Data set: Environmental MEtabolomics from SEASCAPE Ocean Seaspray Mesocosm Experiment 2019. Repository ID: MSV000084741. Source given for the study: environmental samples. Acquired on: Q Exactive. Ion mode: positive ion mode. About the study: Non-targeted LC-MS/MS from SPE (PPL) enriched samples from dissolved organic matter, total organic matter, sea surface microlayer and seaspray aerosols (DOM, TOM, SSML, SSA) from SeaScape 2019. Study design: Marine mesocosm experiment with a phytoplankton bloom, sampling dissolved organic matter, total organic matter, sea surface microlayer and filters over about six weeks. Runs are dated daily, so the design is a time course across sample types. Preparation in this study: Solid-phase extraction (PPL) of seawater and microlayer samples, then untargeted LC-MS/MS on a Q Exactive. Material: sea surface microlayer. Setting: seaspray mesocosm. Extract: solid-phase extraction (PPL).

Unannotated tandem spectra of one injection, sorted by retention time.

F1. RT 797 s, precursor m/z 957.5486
86.096, 102
159.111, 32
173.127, 44
182.116, 32
201.121, 57
224.126, 50
240.134, 119
242.138, 999
258.142, 48
270.133, 860
327.154, 303
386.188, 83
396.175, 261
414.187, 112

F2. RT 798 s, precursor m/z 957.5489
86.096, 94
159.112, 56
201.121, 70
240.132, 75
242.138, 999
270.133, 788
327.155, 295
386.188, 109
396.176, 252
414.185, 105
481.263, 50
488.145, 76
568.768, 49
673.813, 56

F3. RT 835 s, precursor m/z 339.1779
56.896, 7
59.895, 6
79.054, 6
123.044, 11
135.040, 7
149.023, 93
167.034, 132
185.045, 11
199.026, 8
199.953, 8
211.129, 8
236.008, 7
253.106, 169
339.177, 999

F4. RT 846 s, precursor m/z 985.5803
86.096, 243
159.112, 92
187.107, 96
212.139, 99
234.149, 224
240.133, 152
242.061, 71
252.159, 341
270.169, 806
280.154, 412
298.164, 999
355.183, 108
424.207, 228
442.217, 92

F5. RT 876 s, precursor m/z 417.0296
59.049, 51
117.090, 41
139.073, 106
155.068, 101
175.133, 15
191.203, 16
197.115, 36
233.094, 16
253.141, 51
255.156, 999
325.027, 211
366.973, 17
381.057, 74
417.029, 331

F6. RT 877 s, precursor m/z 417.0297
59.049, 74
97.026, 17
117.091, 36
128.110, 14
139.073, 96
155.068, 80
197.114, 34
213.110, 16
253.142, 17
255.156, 999
320.999, 15
325.026, 184
381.057, 61
417.030, 319

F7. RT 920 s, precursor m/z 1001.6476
86.096, 343
159.111, 186
201.121, 183
214.180, 232
240.133, 244
250.215, 240
268.227, 999
278.209, 160
286.237, 707
296.221, 687
314.232, 784
353.240, 173
371.249, 124
440.274, 508

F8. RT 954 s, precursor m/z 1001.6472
86.096, 354
159.111, 127
196.169, 119
201.124, 106
214.180, 229
240.135, 247
250.216, 131
268.227, 999
284.220, 150
286.237, 179
296.221, 837
314.232, 473
353.244, 242
440.274, 154

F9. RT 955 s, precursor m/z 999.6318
86.096, 105
178.149, 75
212.163, 77
240.132, 138
266.208, 240
284.221, 999
312.217, 748
369.234, 139
500.255, 68
552.585, 72
572.488, 74
599.847, 69
870.907, 69
987.987, 76

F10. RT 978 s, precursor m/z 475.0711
97.026, 29
139.072, 55
155.067, 58
197.115, 42
206.218, 14
213.109, 108
255.157, 114
271.149, 20
291.133, 40
311.183, 38
313.198, 999
383.068, 137
439.091, 15
475.071, 206

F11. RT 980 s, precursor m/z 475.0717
97.025, 30
139.073, 56
155.068, 63
197.116, 33
213.109, 104
255.156, 101
271.150, 30
291.133, 32
311.181, 26
313.198, 999
347.157, 30
383.069, 125
439.091, 29
475.072, 182

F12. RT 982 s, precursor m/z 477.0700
92.039, 29
97.026, 32
139.072, 79
155.068, 51
213.109, 112
255.158, 107
271.151, 49
293.129, 45
311.181, 29
313.198, 999
315.205, 93
383.066, 109
439.094, 28
477.069, 170

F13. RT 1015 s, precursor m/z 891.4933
253.131, 72
264.132, 97
352.199, 124
380.194, 282
398.203, 243
402.212, 156
403.194, 245
474.268, 999
491.263, 124
509.274, 93
511.287, 227
621.333, 196
760.394, 149
778.409, 172

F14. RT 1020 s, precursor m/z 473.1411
194.072, 111
195.080, 131
269.094, 16
273.127, 16
285.125, 25
287.106, 999
299.105, 14
301.122, 114
302.130, 118
311.179, 21
347.071, 13
473.142, 70

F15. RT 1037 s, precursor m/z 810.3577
100.038, 26
107.049, 20
133.064, 33
135.080, 85
145.100, 27
147.080, 56
156.066, 43
161.096, 92
173.096, 310
234.112, 999
246.111, 33
250.106, 21
290.138, 128
483.212, 70

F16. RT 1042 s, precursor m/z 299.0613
82.914, 308
87.042, 303
102.084, 336
135.851, 304
136.829, 340
158.845, 300
178.944, 301
195.034, 308
261.106, 288
283.047, 341
285.027, 999
288.862, 371
290.355, 340

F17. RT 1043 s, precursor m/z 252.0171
62.095, 96
197.763, 86
199.873, 82
229.001, 999
229.020, 127
231.000, 311
247.011, 497

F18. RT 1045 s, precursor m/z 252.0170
58.892, 369
69.975, 387
72.055, 383
89.879, 361
94.096, 405
107.077, 442
121.099, 405
131.927, 461
149.194, 440
229.000, 999
230.998, 435
247.010, 997

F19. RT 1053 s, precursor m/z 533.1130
97.026, 27
139.072, 159
155.067, 115
213.109, 39
255.157, 47
271.151, 115
313.197, 196
329.192, 30
349.176, 28
369.223, 86
371.240, 999
405.204, 27
441.111, 79
533.113, 165

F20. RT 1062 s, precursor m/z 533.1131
139.073, 71
155.067, 103
184.884, 14
213.109, 25
255.155, 29
271.152, 72
313.198, 208
329.193, 27
349.173, 25
369.225, 63
371.240, 999
441.110, 68
466.160, 13
533.113, 142

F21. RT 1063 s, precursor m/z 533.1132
97.026, 33
139.072, 49
155.067, 80
213.109, 46
255.157, 55
271.152, 89
313.198, 200
329.192, 32
331.916, 31
369.225, 59
371.240, 999
405.200, 33
441.109, 104
533.113, 129

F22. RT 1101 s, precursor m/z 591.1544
139.073, 115
155.068, 88
197.114, 40
213.109, 117
271.152, 44
313.198, 53
329.193, 87
371.239, 223
387.234, 46
427.266, 72
429.281, 999
463.241, 37
499.151, 81
591.154, 171

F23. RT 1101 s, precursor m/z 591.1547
139.073, 104
155.068, 75
197.115, 41
213.109, 101
313.198, 49
329.193, 82
371.240, 231
387.236, 42
407.215, 42
427.265, 67
429.281, 999
463.245, 32
499.151, 67
591.154, 157

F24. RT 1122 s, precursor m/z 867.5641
67.995, 43
78.970, 50
132.023, 46
197.964, 43
313.199, 44
447.375, 46
496.354, 44
501.306, 51
516.397, 65
780.194, 44
791.216, 45
795.541, 999
796.535, 95
867.565, 794

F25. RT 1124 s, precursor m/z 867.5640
101.947, 42
167.985, 42
187.853, 42
229.100, 50
280.931, 42
389.137, 43
424.743, 45
437.933, 44
443.259, 69
515.151, 66
769.727, 50
795.544, 999
796.544, 195
867.564, 840

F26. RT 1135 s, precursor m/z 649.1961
139.073, 143
155.067, 85
213.109, 71
255.156, 47
271.151, 103
329.193, 36
371.239, 54
387.234, 63
429.281, 201
465.255, 37
485.307, 82
487.323, 999
557.191, 46
649.196, 124

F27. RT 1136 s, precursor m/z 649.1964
139.073, 130
155.068, 92
213.109, 76
271.151, 95
329.193, 35
371.240, 69
387.234, 82
429.281, 185
445.278, 37
465.256, 43
485.308, 72
487.323, 999
557.193, 48
649.196, 112

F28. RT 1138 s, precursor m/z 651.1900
139.073, 123
155.068, 105
213.110, 94
255.158, 64
271.152, 81
371.240, 58
387.236, 66
429.281, 212
467.257, 62
485.307, 67
487.323, 999
489.330, 165
557.189, 46
651.194, 131

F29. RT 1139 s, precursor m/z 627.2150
59.049, 28
74.999, 162
184.945, 20
201.965, 14
202.911, 999
569.278, 16
583.284, 19

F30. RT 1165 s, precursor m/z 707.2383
139.073, 139
155.068, 90
213.109, 111
271.153, 51
313.198, 46
329.193, 81
387.236, 41
429.281, 51
445.278, 61
487.323, 222
523.298, 65
543.348, 82
545.365, 999
707.238, 137

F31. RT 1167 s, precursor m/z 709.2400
139.072, 91
155.067, 126
197.113, 58
213.108, 96
329.191, 73
387.233, 49
429.279, 69
445.275, 76
487.323, 197
525.294, 44
543.347, 78
545.364, 999
547.369, 175
709.230, 128

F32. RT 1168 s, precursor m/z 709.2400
139.073, 145
155.067, 93
213.110, 141
271.150, 78
387.234, 71
429.278, 64
445.277, 146
487.323, 213
489.326, 68
525.297, 72
543.348, 85
545.365, 999
547.374, 198
709.236, 153

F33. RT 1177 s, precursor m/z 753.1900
139.073, 110
155.067, 47
213.109, 70
225.790, 24
313.195, 31
329.193, 59
377.415, 24
445.275, 60
476.158, 24
487.324, 138
543.624, 25
545.364, 999
547.369, 59
753.190, 42

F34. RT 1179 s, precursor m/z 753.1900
139.073, 111
155.068, 46
197.115, 41
213.108, 98
313.197, 37
329.192, 60
387.234, 35
429.281, 50
445.278, 42
487.323, 197
503.316, 36
543.351, 36
545.365, 999
547.373, 50

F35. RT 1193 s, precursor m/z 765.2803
139.072, 153
155.067, 114
213.109, 118
255.155, 95
271.150, 135
371.240, 72
387.234, 94
445.276, 69
487.324, 73
503.312, 83
545.365, 226
601.389, 78
603.406, 999
765.275, 110

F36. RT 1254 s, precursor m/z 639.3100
147.117, 361
148.120, 208
240.048, 165
337.023, 999
338.027, 967
339.028, 738
393.086, 334
394.089, 653
395.091, 685
470.119, 220
471.126, 268
526.186, 304
527.186, 666
583.252, 484

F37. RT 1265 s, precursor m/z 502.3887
57.070, 64
151.148, 39
167.055, 55
195.138, 136
297.184, 40
299.062, 92
299.201, 37
326.187, 48
327.195, 95
344.976, 44
353.247, 999
354.251, 204
439.320, 678
440.324, 168

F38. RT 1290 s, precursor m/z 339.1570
95.085, 33
120.122, 27
124.150, 28
142.938, 999
160.949, 71
230.055, 30
238.265, 31
264.126, 26
267.099, 34
307.158, 27
329.964, 27
333.919, 31

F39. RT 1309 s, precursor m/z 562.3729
59.056, 49
98.096, 86
122.951, 50
130.104, 63
193.049, 165
265.158, 52
281.295, 999
282.279, 515
307.263, 90
324.748, 51
337.237, 61
369.819, 54
384.325, 53
462.118, 52

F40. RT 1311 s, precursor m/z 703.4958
143.916, 36
156.898, 34
157.884, 37
166.211, 39
254.026, 43
322.794, 35
327.077, 206
431.760, 42
453.220, 78
464.025, 38
518.155, 37
600.734, 46
697.945, 39
703.495, 999

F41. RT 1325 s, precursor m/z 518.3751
305.130, 154
361.192, 999
417.255, 192
473.316, 15

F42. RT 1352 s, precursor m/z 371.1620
73.935, 21
86.874, 26
92.950, 21
152.823, 27
175.805, 22
235.731, 24
253.283, 23
317.721, 27
336.053, 27
371.162, 999

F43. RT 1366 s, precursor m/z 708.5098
71.085, 16
85.101, 11
327.078, 59
328.081, 88
329.084, 53
383.140, 65
439.202, 368
454.220, 33
455.226, 36
456.225, 10
495.265, 999
551.327, 211
581.362, 12
607.391, 10

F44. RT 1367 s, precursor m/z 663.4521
57.069, 14
251.046, 12
307.108, 14
327.077, 46
363.172, 14
383.140, 258
439.202, 769
495.265, 999
551.325, 54

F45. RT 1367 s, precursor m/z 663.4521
57.069, 15
307.111, 17
327.078, 37
363.172, 18
383.140, 279
384.143, 15
439.203, 794
440.205, 57
495.265, 999
496.269, 91
551.327, 65

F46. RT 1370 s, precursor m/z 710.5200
223.054, 35
355.149, 31
384.144, 55
439.200, 124
440.207, 366
441.209, 265
495.264, 205
496.268, 904
497.271, 999
552.329, 128
553.333, 250
609.398, 36
617.059, 32
674.536, 45

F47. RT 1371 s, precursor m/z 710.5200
313.115, 31
360.839, 30
383.140, 33
384.144, 59
385.145, 54
439.205, 158
440.206, 326
441.207, 249
495.265, 207
496.269, 892
497.271, 999
552.331, 149
553.334, 222
656.718, 41

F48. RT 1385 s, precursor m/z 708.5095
71.086, 98
72.089, 88
327.076, 251
328.081, 588
329.083, 539
330.087, 138
383.140, 61
391.923, 52
439.202, 372
454.223, 110
455.226, 265
456.227, 165
495.265, 999
551.329, 211

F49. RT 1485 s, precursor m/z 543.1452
128.961, 12
135.003, 23
233.852, 12
246.789, 13
269.254, 12
310.303, 12
311.875, 12
340.402, 12
349.424, 12
374.956, 153
414.162, 13
414.988, 49
463.187, 115
543.144, 999

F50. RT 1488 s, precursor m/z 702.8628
90.976, 308
158.964, 688
226.951, 999
566.130, 35
567.127, 28

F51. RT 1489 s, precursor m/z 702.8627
90.976, 332
158.964, 744
226.951, 999
567.123, 33
619.852, 11

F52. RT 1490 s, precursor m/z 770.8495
58.026, 37
90.976, 254
140.092, 39
147.137, 39
158.964, 483
185.187, 37
226.951, 999
232.053, 44
242.924, 45
273.862, 52
346.406, 39
381.098, 41
567.127, 55
580.023, 36

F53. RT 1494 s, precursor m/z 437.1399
191.036, 516
205.052, 284
207.031, 419
208.039, 167
219.067, 198
232.076, 431
233.083, 999
246.091, 825
247.098, 272
273.115, 198
274.122, 171
334.167, 627
414.124, 251
432.134, 645

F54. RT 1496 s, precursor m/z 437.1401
191.036, 544
205.051, 216
207.031, 404
208.039, 207
219.067, 301
231.069, 198
232.076, 607
233.083, 999
246.091, 818
247.099, 224
273.116, 203
334.167, 502
414.123, 291
432.134, 728

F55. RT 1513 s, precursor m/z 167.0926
79.054, 81
79.099, 26
81.044, 78
86.058, 27
106.969, 30
119.024, 32
122.071, 519
125.082, 470
139.098, 493
140.081, 92
149.022, 66
150.065, 79
167.094, 999
